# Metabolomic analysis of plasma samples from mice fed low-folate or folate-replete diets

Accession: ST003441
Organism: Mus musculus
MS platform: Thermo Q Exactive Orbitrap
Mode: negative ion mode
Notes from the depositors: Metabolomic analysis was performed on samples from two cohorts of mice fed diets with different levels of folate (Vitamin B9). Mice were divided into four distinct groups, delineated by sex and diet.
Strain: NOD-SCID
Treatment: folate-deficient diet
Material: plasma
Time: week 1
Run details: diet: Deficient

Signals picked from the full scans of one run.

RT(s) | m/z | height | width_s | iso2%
226 | 202.109 | 5.5e4 | 39 | -
226 | 203.998 | 3.8e4 | 13 | -
226 | 100.041 | 3.4e4 | 154 | -
226 | 238.076 | 3.4e4 | 26 | -
227 | 147.067 | 2.8e5 | 23 | -
227 | 177.023 | 1.6e5 | 17 | -
227 | 94.069 | 4.9e4 | 121 | -
229 | 227.998 | 1.1e5 | 13 | -
229 | 400.210 | 6.6e4 | 67 | -
229 | 203.003 | 6.1e4 | 12 | -
230 | 283.083 | 6.6e4 | 21 | -
231 | 336.139 | 7.2e4 | 32 | -
232 | 429.081 | 1.2e5 | 32 | -
232 | 94.982 | 5.9e4 | 18 | -
233 | 220.066 | 6.8e4 | 30 | -
235 | 243.124 | 4.6e4 | 50 | -
236 | 238.022 | 9.7e4 | 33 | -
236 | 200.003 | 6.8e4 | 15 | -
236 | 202.019 | 5.0e4 | 12 | -
237 | 257.140 | 4.1e4 | 61 | -
238 | 229.120 | 1.4e5 | 36 | -
238 | 79.957 | 1.3e5 | 10 | -
238 | 361.115 | 3.6e4 | 36 | -
238 | 252.088 | 3.3e4 | 26 | -
239 | 251.079 | 8.9e4 | 15 | -
239 | 185.046 | 3.4e4 | 175 | -
240 | 173.082 | 3.3e4 | 52 | -
243 | 79.957 | 2.0e5 | 13 | -
243 | 158.062 | 6.2e4 | 17 | -
244 | 143.108 | 3.7e5 | 28 | -
244 | 132.045 | 6.1e4 | 13 | -
244 | 378.033 | 3.9e4 | 17 | -
245 | 233.985 | 6.8e4 | 15 | -
245 | 423.091 | 5.0e4 | 13 | -
245 | 334.134 | 3.6e4 | 29 | -
246 | 213.002 | 9.2e4 | 14 | -
246 | 229.145 | 3.8e4 | 74 | -
246 | 136.041 | 3.6e4 | 34 | -
248 | 172.098 | 1.0e5 | 30 | -
248 | 136.992 | 8.8e4 | 14 | -
